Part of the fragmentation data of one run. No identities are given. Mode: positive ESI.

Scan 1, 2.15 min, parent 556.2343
over 50%:
110.0732
20 to 50%:
195.0865
5 to 20%:
127.0908; 147.1139; 217.0902; 286.1003; 310.1088; 320.1954; 327.1346; 414.9429; 425.1313; 443.1505; 538.2313; 556.2399

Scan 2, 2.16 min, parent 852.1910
over 50%:
231.1694
20 to 50%:
622.0289
5 to 20%:
86.0979; 231.1118; 232.1740
up to 5%:
137.0477; 213.1604; 218.1632; 229.1488; 230.1479; 306.1593; 422.2064; 563.2579; 623.0253

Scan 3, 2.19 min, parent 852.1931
over 50%:
231.1693
20 to 50%:
622.0340
5 to 20%:
86.0982; 116.0711; 185.1587; 204.0866; 229.1546; 230.1559; 232.1734; 623.0335
up to 5%:
168.0661; 189.1242; 233.1511; 292.1006

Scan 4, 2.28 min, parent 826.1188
over 50%:
188.0700; 622.0287
20 to 50%:
205.0966
5 to 20%:
189.0747; 623.0329
up to 5%:
146.0600; 206.0987

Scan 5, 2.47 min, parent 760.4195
over 50%:
760.4155
20 to 50%:
373.1659
5 to 20%:
173.0882; 201.0851; 226.1144; 242.1483; 260.1945; 329.1500; 345.1786; 355.1621; 371.2228; 390.1938; 501.2258; 517.2947

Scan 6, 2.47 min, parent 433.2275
over 50%:
191.1013; 215.1387
20 to 50%:
110.0710; 173.0931; 197.1263; 201.1234; 216.1378
5 to 20%:
102.0560; 159.0822; 172.0641; 187.1053; 203.1025; 240.1309; 243.1350

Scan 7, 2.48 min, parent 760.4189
over 50%:
760.4208
5 to 20%:
147.1151; 201.0865; 204.0840; 226.1205; 258.1027; 260.1964; 329.1429; 370.2420; 373.1666; 388.2559; 390.1921; 501.2290; 614.3042

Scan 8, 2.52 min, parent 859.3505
over 50%:
204.0846
20 to 50%:
163.0594; 325.1136; 366.1378; 528.1870; 704.3502; 705.3492
5 to 20%:
164.0606; 168.0691; 173.0949; 205.0925; 367.1424; 501.2627; 690.2407

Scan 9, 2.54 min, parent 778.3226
over 50%:
204.0861
20 to 50%:
163.0589; 173.0899; 366.1404; 704.3477
5 to 20%:
138.0551; 168.0645; 186.0745; 205.0878; 274.1420; 501.2597; 528.1899; 532.2633; 705.3433

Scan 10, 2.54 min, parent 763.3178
over 50%:
204.0854
20 to 50%:
163.0589; 173.0923
5 to 20%:
138.0584; 168.0657; 205.0819; 332.1429; 366.1279; 532.2603; 704.3315; 705.3569; 760.3497; 760.4326; 761.3975

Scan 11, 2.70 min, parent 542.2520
over 50%:
223.1073
20 to 50%:
124.0868; 251.1021; 322.1852; 540.3120
5 to 20%:
136.0749; 152.0851; 181.1109; 199.1043; 203.0999; 209.1022; 224.1087; 244.1239; 421.2575

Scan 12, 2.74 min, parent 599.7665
over 50%:
136.0754
20 to 50%:
348.1176; 366.1273
5 to 20%:
175.0694; 187.1061; 203.0664; 223.1027; 234.1427; 235.1429; 263.1383; 349.1156; 362.2058; 367.1333; 465.1981

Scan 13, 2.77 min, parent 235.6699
over 50%:
86.0973; 110.0707; 175.1172
20 to 50%:
84.0831; 116.0722; 130.0878; 147.1070; 158.0933
5 to 20%:
87.0995; 112.0861; 120.0783; 121.0868; 129.0992; 183.1484

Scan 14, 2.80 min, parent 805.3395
over 50%:
129.1024; 805.3372
20 to 50%:
226.1167; 244.1273; 433.1707
5 to 20%:
213.0865; 344.1332; 355.1564; 373.1695; 397.2310; 586.2429; 802.4401; 803.3704; 803.4074

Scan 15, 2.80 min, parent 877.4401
over 50%:
877.4399
20 to 50%:
352.1969; 663.3108
5 to 20%:
263.1432; 352.1517; 472.2361; 481.2406; 487.2086; 493.1944; 635.3046; 664.3077; 707.3378; 708.3344; 874.2903

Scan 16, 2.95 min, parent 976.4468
over 50%:
976.4507
5 to 20%:
272.1683; 343.2101; 442.2534; 458.2422; 473.2107; 599.3164
up to 5%:
84.0476; 332.1368; 344.2092; 470.2655; 528.2356; 533.3004; 578.2758

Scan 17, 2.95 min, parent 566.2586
over 50%:
201.0855
20 to 50%:
136.0739; 159.0922; 215.1351; 219.0979
5 to 20%:
102.0531; 129.1012; 147.1140; 173.0893; 187.0696; 201.1190; 217.0814; 244.0889; 286.1413

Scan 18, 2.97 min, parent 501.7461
over 50%:
217.0806; 245.0759
5 to 20%:
175.1178; 181.0589; 199.0711; 201.0865; 201.1231; 218.0843; 242.1467; 244.0916; 246.0777; 315.1293; 344.1418; 416.2616

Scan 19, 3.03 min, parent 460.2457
over 50%:
86.0972; 129.1021; 185.1644; 201.1229; 215.1396; 230.0769; 230.1114; 231.0982
20 to 50%:
120.0788; 147.1159; 173.1294; 187.1102; 212.1007; 283.1783

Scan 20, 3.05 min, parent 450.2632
over 50%:
129.1027; 173.0923; 201.1229; 229.1180; 258.1457
20 to 50%:
136.0779; 215.1395; 242.1854; 301.1866
5 to 20%:
102.0562; 187.1416; 197.1329; 202.1289; 371.2269

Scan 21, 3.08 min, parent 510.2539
over 50%:
187.1450; 203.0665; 215.1367
20 to 50%:
120.0789; 136.0767; 175.0690; 175.1200; 187.1060; 201.0921; 228.1336; 229.1155; 260.0883; 279.1301; 510.2466

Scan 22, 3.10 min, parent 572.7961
over 50%:
173.1276; 201.1221; 215.1376; 296.1959
20 to 50%:
183.1105; 187.1059; 187.1433; 214.1174; 228.1317; 316.1848; 397.2437; 415.2540
5 to 20%:
175.1176; 246.1532

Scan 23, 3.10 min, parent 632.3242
over 50%:
260.0862; 331.1238; 402.1615
20 to 50%:
86.0969; 132.1036; 187.0715; 215.1390; 243.1320; 258.1068; 286.1074; 313.1144; 371.1893; 374.1689; 384.1523

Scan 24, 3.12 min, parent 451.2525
over 50%:
157.1337
20 to 50%:
86.0978; 129.1014; 136.0746; 147.1120; 173.1282; 185.1285; 215.1432; 258.1089; 276.1561; 311.1339; 329.1458
5 to 20%:
120.0826; 240.1330

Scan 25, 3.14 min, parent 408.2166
over 50%:
120.0799; 129.1035; 136.0743; 143.1178; 147.1130; 175.1172; 185.1258; 187.0709; 258.1075; 286.1390; 357.1757; 369.2266; 371.1873
20 to 50%:
272.1549

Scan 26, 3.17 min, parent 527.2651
over 50%:
187.1450
20 to 50%:
215.1368
5 to 20%:
120.0814; 129.1009; 169.1333; 175.1181; 188.1435; 189.0894; 197.1273; 229.1540; 231.0965; 279.1089; 286.1378; 429.2355

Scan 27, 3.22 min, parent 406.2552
over 50%:
86.0986; 120.0818; 129.1023; 175.1193; 199.1782; 212.1019; 261.1548
20 to 50%:
110.0713; 127.0889; 136.0756; 147.1135; 155.0824; 244.1295; 297.1945

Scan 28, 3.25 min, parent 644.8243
over 50%:
214.1180
20 to 50%:
232.1392; 285.1552; 400.1827; 430.1580; 529.2236
5 to 20%:
186.0872; 197.0916; 215.1222; 383.1570; 416.2599; 512.1997; 602.3252; 628.2954

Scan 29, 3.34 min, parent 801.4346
over 50%:
203.1021; 415.2164; 486.2534; 528.3015; 599.3396
20 to 50%:
274.1372; 286.1769; 357.2151; 397.2066; 416.2223; 468.2471; 529.3047; 581.3278; 600.3423

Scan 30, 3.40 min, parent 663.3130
over 50%:
628.3381
20 to 50%:
285.1190; 303.1284; 386.1658; 517.2060; 629.3380
5 to 20%:
201.1217; 202.0806; 215.1386; 229.1183; 275.1333; 361.1789; 628.2789; 663.3175

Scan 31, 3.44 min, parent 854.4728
over 50%:
555.2900; 668.3771
20 to 50%:
538.2636; 651.3490; 669.3761; 854.4793
5 to 20%:
328.1631; 356.1892; 442.2088; 539.2620; 556.2979; 623.3478; 640.3801; 652.3555

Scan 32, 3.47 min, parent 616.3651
over 50%:
215.1386
20 to 50%:
171.1132; 270.1776
5 to 20%:
86.0987; 143.1188; 201.1220; 209.0918; 213.1252; 216.1419; 225.1588; 228.1346; 229.1184; 313.2217; 399.2258

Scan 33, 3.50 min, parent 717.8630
over 50%:
186.0842; 299.1621; 715.3664
20 to 50%:
129.0999; 215.1342; 568.7787; 714.2670; 714.3145; 714.3676; 714.3873; 715.3298
5 to 20%:
242.1503; 334.0825; 716.2841

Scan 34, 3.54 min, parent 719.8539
over 50%:
186.0849
20 to 50%:
187.1075; 201.1225; 299.1671; 628.3467; 717.8735; 719.8600
5 to 20%:
175.1170; 285.1211; 316.0719; 361.1839; 534.2553; 629.3454; 716.4318

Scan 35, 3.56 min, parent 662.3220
over 50%:
229.1535
20 to 50%:
86.0953; 104.0557; 136.0755; 183.1439; 187.0737; 200.1380; 201.1253; 228.1317; 229.1163; 246.0916; 300.0988; 414.1421; 432.1559

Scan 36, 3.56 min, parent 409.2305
over 50%:
86.0982; 120.0816; 143.1170; 159.0913; 204.1311
20 to 50%:
129.1018; 130.0856; 136.0772; 147.1111; 157.1319; 175.1213; 187.1431; 201.1216; 390.2083

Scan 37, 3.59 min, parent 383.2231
over 50%:
110.0714; 120.0802; 147.1124
20 to 50%:
86.0991; 104.0516; 129.1025; 149.0770; 169.0977; 169.1325; 175.1198; 186.1212; 233.1679; 246.1827; 252.1085

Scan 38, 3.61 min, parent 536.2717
over 50%:
120.0832; 136.0768; 171.1481; 185.0926; 199.1442; 213.1599; 217.1189; 332.1600
20 to 50%:
86.0976; 157.0982; 201.1261; 215.1405; 292.2051; 530.2420

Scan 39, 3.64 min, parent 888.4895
over 50%:
888.4905
5 to 20%:
174.0533; 190.0512; 229.1531; 286.1388; 387.1959; 390.2031; 413.2106; 428.2173; 512.2778; 586.2849; 657.3583; 685.3502; 765.4030

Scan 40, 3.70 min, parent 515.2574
over 50%:
251.1203
20 to 50%:
120.0818; 206.1004; 229.1542; 446.2592
5 to 20%:
104.0522; 147.1156; 187.1050; 201.1212; 215.1360; 219.1469; 248.1595; 252.1236; 279.1162

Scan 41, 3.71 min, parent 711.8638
over 50%:
229.1533
20 to 50%:
486.2554
5 to 20%:
185.1641; 213.1565; 217.1194; 230.1541; 487.2569
up to 5%:
203.1216; 325.2216; 328.1865; 355.2307; 424.2162; 540.8045; 623.3647

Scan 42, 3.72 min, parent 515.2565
over 50%:
251.1196
20 to 50%:
104.0522; 120.0795; 206.0986; 215.1368; 279.1125; 446.2579
5 to 20%:
129.1014; 171.1099; 187.1087; 219.1486; 229.1523; 252.1208; 288.1353

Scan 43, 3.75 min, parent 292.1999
over 50%:
147.0440
5 to 20%:
119.0504; 120.0814; 148.0454; 170.0594; 204.0989
up to 5%:
93.0455; 103.0564; 110.0714; 120.0506; 144.0817; 147.0142; 149.0489; 205.0999

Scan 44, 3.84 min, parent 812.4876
over 50%:
467.2639; 580.3470; 598.3541
20 to 50%:
215.1372; 285.1552; 481.2732; 485.2685; 570.3592; 581.3485; 599.3554; 812.4874
5 to 20%:
342.2065; 398.2341; 482.2834

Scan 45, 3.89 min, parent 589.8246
over 50%:
187.1436
20 to 50%:
215.1362
5 to 20%:
86.0976; 120.0793; 200.1404; 207.1113; 218.1470; 229.1198; 242.1807; 263.1351; 286.1759; 326.1673; 330.1667; 341.2191

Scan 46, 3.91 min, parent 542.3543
over 50%:
215.1412
20 to 50%:
146.0604; 147.0436; 162.0567; 197.1276; 200.1380; 229.1515
5 to 20%:
86.0977; 136.0777; 187.1411; 199.1788; 204.0992; 216.1425; 273.1589

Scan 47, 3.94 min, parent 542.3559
over 50%:
146.0621; 215.1402
20 to 50%:
120.0811; 174.0542; 197.1263; 204.1037; 229.1564; 273.1581
5 to 20%:
86.0989; 136.0784; 147.1159; 162.0570; 187.1416; 192.0669

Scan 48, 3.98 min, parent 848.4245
over 50%:
443.2108; 542.2797
20 to 50%:
429.1990; 514.2838; 543.2861; 848.4255
5 to 20%:
86.0977; 215.1012; 328.1858; 430.1942; 444.2142; 487.2537; 488.2582; 515.2915

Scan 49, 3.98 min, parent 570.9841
over 50%:
171.1487; 199.1427; 215.1371
20 to 50%:
86.0987; 120.0794; 129.1051; 136.0729; 201.1216; 230.1116; 244.1657; 286.1381; 291.1619; 314.1702; 352.1664

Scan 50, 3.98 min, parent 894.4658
over 50%:
316.1831; 558.3118; 657.3799; 786.4226
20 to 50%:
215.1398; 360.2237; 401.2742; 411.2589; 429.2722; 489.2634; 658.3792; 768.4054; 787.4280; 891.4384

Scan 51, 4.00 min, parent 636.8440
over 50%:
636.8416
20 to 50%:
129.1021; 202.0816; 204.1342; 230.0745; 317.2150
5 to 20%:
120.0809; 147.1145; 173.1313; 186.1220; 215.1395; 223.1046; 263.1394; 488.1571

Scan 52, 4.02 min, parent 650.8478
over 50%:
650.8505
20 to 50%:
369.1811; 482.2649; 500.2746; 597.3279
5 to 20%:
229.1541; 230.0763; 232.1396; 387.1908; 452.2546; 518.2894; 536.3023; 567.3186; 598.3337

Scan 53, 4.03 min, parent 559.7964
over 50%:
86.0977; 129.1022; 131.0821; 147.1125; 159.0749; 217.1354; 225.1956; 274.1054; 275.1696; 445.2751
20 to 50%:
215.1411; 244.1633; 357.1404; 375.1561

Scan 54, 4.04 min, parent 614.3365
over 50%:
173.1278; 201.1212
20 to 50%:
120.0823; 229.1177; 314.1661; 601.3339
5 to 20%:
86.0982; 129.1040; 201.0874; 205.0939; 213.1566; 304.1641; 387.1950; 559.3028

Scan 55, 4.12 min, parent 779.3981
over 50%:
480.2780; 481.2814
20 to 50%:
462.2678; 463.2677; 482.2779
5 to 20%:
126.0217; 337.2517; 464.2623; 478.2679; 483.2752; 496.2682; 498.2882; 499.2898; 500.2892

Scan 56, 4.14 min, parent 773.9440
over 50%:
480.2753
20 to 50%:
462.2657; 481.2794; 498.2863
5 to 20%:
463.2670; 482.2773; 499.2898; 516.2966
up to 5%:
126.0221; 337.2529; 355.2611; 464.2639; 500.2872; 517.3011

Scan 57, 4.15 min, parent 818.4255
over 50%:
480.2748
20 to 50%:
126.0220; 462.2645; 498.2870
5 to 20%:
159.0936; 215.1387; 337.2534; 355.2629; 380.1476; 463.2664; 481.2793; 483.2839; 493.2458; 499.2845

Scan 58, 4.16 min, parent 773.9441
over 50%:
480.2790
20 to 50%:
462.2693; 481.2816; 498.2890
5 to 20%:
463.2695; 482.2807; 499.2918; 516.2981
up to 5%:
126.0242; 337.2534; 464.2695; 483.2845; 500.2895; 517.3044

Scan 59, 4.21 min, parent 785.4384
over 50%:
480.2745; 538.2757
20 to 50%:
462.2630; 481.2780; 498.2862
5 to 20%:
126.0215; 355.2570; 463.2644; 478.2585; 482.2751; 499.2933; 516.2946; 539.2844; 540.2746

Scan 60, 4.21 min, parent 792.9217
over 50%:
480.2757
20 to 50%:
462.2701; 481.2782
5 to 20%:
126.0237; 320.1544; 337.2577; 355.2588; 462.2312; 463.2660; 482.2778; 483.2784; 498.2788; 538.2866; 789.4200

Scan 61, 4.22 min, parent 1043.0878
over 50%:
480.2763; 532.2885; 1031.5852
20 to 50%:
481.2791; 498.2881; 516.2913; 538.2794; 1032.5989
5 to 20%:
462.2502; 499.2791; 517.2944; 539.2778; 1033.5889; 1034.5763

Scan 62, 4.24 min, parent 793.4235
over 50%:
480.2782
20 to 50%:
481.2705
5 to 20%:
126.0242; 208.0608; 337.2417; 462.2415; 462.2697; 463.2691; 473.2190; 482.2745; 498.2787; 499.2898; 516.3025; 538.2777

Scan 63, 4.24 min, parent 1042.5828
over 50%:
480.2745
20 to 50%:
481.2842; 498.2871; 516.2992; 532.2945; 538.2742; 1031.6088; 1032.6082
5 to 20%:
462.2587; 500.2763; 533.2790; 539.2938; 540.2827; 1033.6000

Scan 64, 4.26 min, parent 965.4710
over 50%:
965.4703
20 to 50%:
462.2681; 480.2780
5 to 20%:
126.0217; 174.0561; 229.1539; 246.1817; 355.2599; 432.2611; 460.2464; 481.2853; 516.1994; 534.2102; 702.3304

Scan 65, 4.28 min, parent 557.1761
over 50%:
146.0597
20 to 50%:
162.0537; 174.0552
5 to 20%:
147.0634; 190.0479; 192.0647; 222.0735; 554.2481
up to 5%:
126.0227; 136.0369; 175.0617; 462.2708; 536.2378; 555.2448

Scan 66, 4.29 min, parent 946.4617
over 50%:
215.1358
20 to 50%:
480.2700
5 to 20%:
162.0520; 178.0574; 207.0587; 216.1425; 314.2032; 323.0816; 336.1160; 481.2795; 498.3016; 574.3604; 688.8248; 934.4102

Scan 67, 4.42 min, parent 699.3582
over 50%:
215.1376; 243.1340; 666.3563
20 to 50%:
136.0751; 197.1271; 216.1378; 357.1761; 377.1456; 416.2642; 454.1846; 601.2622; 602.2521; 667.3559; 668.3595

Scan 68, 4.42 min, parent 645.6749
over 50%:
215.1379; 537.3118
20 to 50%:
86.0971; 227.1733; 237.1220; 538.3127
5 to 20%:
104.0536; 120.0778; 216.1396; 229.1516; 238.1258; 243.1307; 269.1632; 644.0358

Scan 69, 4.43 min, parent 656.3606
over 50%:
173.1289; 201.1237
20 to 50%:
136.0752; 173.0912; 215.1409
5 to 20%:
147.1124; 174.1297; 185.1306; 202.1269; 227.1720; 235.1062; 302.1695; 413.2329; 551.3283

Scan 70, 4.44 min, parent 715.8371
over 50%:
187.0690; 193.0827; 286.1393
20 to 50%:
159.0886; 202.0823; 229.1156; 229.1549; 258.1431; 287.1375; 307.1210; 537.2061
5 to 20%:
221.1102; 352.1574; 462.2680

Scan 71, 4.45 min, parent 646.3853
over 50%:
215.1383
5 to 20%:
120.0833; 169.0971; 199.1800; 216.1424; 227.1738; 286.1752
up to 5%:
86.0976; 229.1570; 237.1232; 287.1756; 340.2627; 382.2100; 537.3189

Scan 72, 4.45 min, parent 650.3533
over 50%:
215.1396
20 to 50%:
216.1419; 227.1750
5 to 20%:
120.0795; 177.0563; 199.1842; 201.1281; 228.1786; 229.1577; 235.1169; 286.1798; 341.2603; 482.2618; 650.3564

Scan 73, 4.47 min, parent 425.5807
over 50%:
136.0749; 227.1742
20 to 50%:
86.0969; 130.0626; 159.0919; 175.1175; 199.1790; 249.1578; 326.2422; 404.2283
5 to 20%:
185.1634; 212.1006; 213.1585; 303.1790

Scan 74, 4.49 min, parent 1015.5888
over 50%:
462.2655; 480.2758; 498.2864
20 to 50%:
463.2680; 481.2810; 516.2960
5 to 20%:
337.2467; 464.2748; 478.2585; 482.2777; 499.2874; 517.3009
up to 5%:
496.2708; 500.2844

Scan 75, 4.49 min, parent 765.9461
over 50%:
462.2647; 480.2759; 498.2858
20 to 50%:
463.2678; 516.2955
5 to 20%:
187.1077; 337.2488; 464.2740; 465.2844; 481.2783; 482.2790; 499.2860; 500.2911; 517.2967

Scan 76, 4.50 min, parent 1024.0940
over 50%:
480.2753; 498.2906; 516.2995
20 to 50%:
462.2723; 481.2826; 499.2912; 517.3022; 1015.5964; 1016.6068
5 to 20%:
463.2723; 496.2750; 514.2798; 518.2955; 1013.5754

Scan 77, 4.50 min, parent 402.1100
over 50%:
228.0467
20 to 50%:
182.0623
5 to 20%:
126.0231; 130.0658; 155.0831; 159.0219; 159.0854; 162.1035; 197.0782; 221.0060; 229.0490; 230.0772; 269.1229; 346.2888

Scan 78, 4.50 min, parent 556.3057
over 50%:
554.2470
5 to 20%:
137.1255; 147.0763; 185.1612; 199.1097; 213.1573; 215.1388; 218.1525; 227.1749; 228.1204; 256.1606; 269.1436; 326.2357; 462.2650

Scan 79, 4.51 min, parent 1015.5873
over 50%:
462.2635; 480.2757; 498.2826
20 to 50%:
463.2721; 516.2981
5 to 20%:
337.2502; 464.2688; 481.2761; 482.2815; 499.2926; 517.2931
up to 5%:
496.2623; 500.2899; 518.2955

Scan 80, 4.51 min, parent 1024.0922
over 50%:
498.2881; 516.2992
20 to 50%:
462.2633; 480.2755; 517.3058
5 to 20%:
463.2564; 465.2663; 481.2759; 499.2830; 500.2664; 518.2987; 1015.5835; 1016.5964; 1017.6066

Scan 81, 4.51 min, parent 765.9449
over 50%:
462.2618; 480.2757; 498.2851
20 to 50%:
337.2484; 463.2651; 464.2739; 481.2776; 516.2924
5 to 20%:
201.1266; 482.2787; 484.2664; 499.2900; 500.2784; 517.2969

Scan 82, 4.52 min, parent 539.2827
over 50%:
148.0026
20 to 50%:
484.2455
5 to 20%:
136.0763; 159.0913; 359.2231; 395.2507; 413.2668; 414.2659; 485.2529; 502.2570; 503.2632; 520.2711
up to 5%:
208.1151; 377.2411

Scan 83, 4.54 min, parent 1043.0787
over 50%:
462.2654; 498.2880; 516.2974; 1031.5779; 1032.5953
20 to 50%:
480.2724; 499.2787; 538.2794; 1033.6023
5 to 20%:
463.2641; 481.2755; 517.2988; 533.3242; 1034.5890

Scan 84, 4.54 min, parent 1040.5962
over 50%:
462.2643; 498.2884; 516.2952; 1031.5825; 1032.5863
20 to 50%:
463.2711; 480.2749; 499.2900; 517.2963; 538.2787; 1033.5894
5 to 20%:
464.2595; 482.2685; 533.3265

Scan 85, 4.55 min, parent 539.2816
over 50%:
148.0039
20 to 50%:
395.2527; 413.2625; 484.2443
5 to 20%:
145.1025; 213.1581; 295.2032; 359.2342; 396.2600; 414.2684; 485.2515; 502.2584; 520.2700; 521.2637

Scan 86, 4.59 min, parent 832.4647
over 50%:
462.2630
20 to 50%:
251.1022; 364.1771; 480.2748; 498.2950
5 to 20%:
187.1043; 207.0587; 310.2056; 337.2541; 338.2518; 388.1954; 463.2625; 481.2690; 499.2867

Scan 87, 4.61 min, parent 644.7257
over 50%:
212.0999; 244.1616
20 to 50%:
173.1271; 200.1023; 201.1208; 214.1154; 296.1957; 313.1866; 325.1815; 357.2440; 526.2921; 546.8367; 627.3466; 640.4294

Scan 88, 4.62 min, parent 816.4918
over 50%:
462.2662
20 to 50%:
463.2733; 480.2746; 498.2870
5 to 20%:
229.1525; 244.1664; 337.2445; 338.2479; 442.2661; 464.2706; 465.2625; 481.2769; 499.3119; 516.3148

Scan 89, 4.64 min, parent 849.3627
over 50%:
177.0537; 439.1804
20 to 50%:
147.0416; 323.0867; 411.1829; 440.1874; 462.2639; 585.2186; 586.2178; 615.2286
5 to 20%:
178.0544; 326.2320; 412.1895; 616.2348

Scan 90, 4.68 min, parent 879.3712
over 50%:
177.0529; 439.1854
20 to 50%:
178.0562; 615.2208
5 to 20%:
86.0970; 145.0288; 229.1506; 323.0905; 411.1915; 440.1799; 587.2406; 616.2255; 703.3339; 879.3732

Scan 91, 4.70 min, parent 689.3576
over 50%:
159.1098; 187.1048
20 to 50%:
120.0799; 229.1480; 245.1286; 316.1491; 632.3660
5 to 20%:
116.0716; 129.1039; 209.0941; 243.1053; 462.2621; 516.2496; 633.3621

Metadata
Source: Mus musculus
Instrument: maXis
Preparation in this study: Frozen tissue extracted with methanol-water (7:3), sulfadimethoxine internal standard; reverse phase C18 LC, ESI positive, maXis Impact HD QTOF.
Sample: health: healthy; extract: methanol-water (7:3); treatment: gavage of Glycocholic acid; method: C18 reverse phase, ESI positive, maXis Impact HD; background: antibiotic treated (ampicillin, vancomycin, neomycin, metronidazole); material: ileum
Dataset: Antibiotic Mice All Tissue
MassIVE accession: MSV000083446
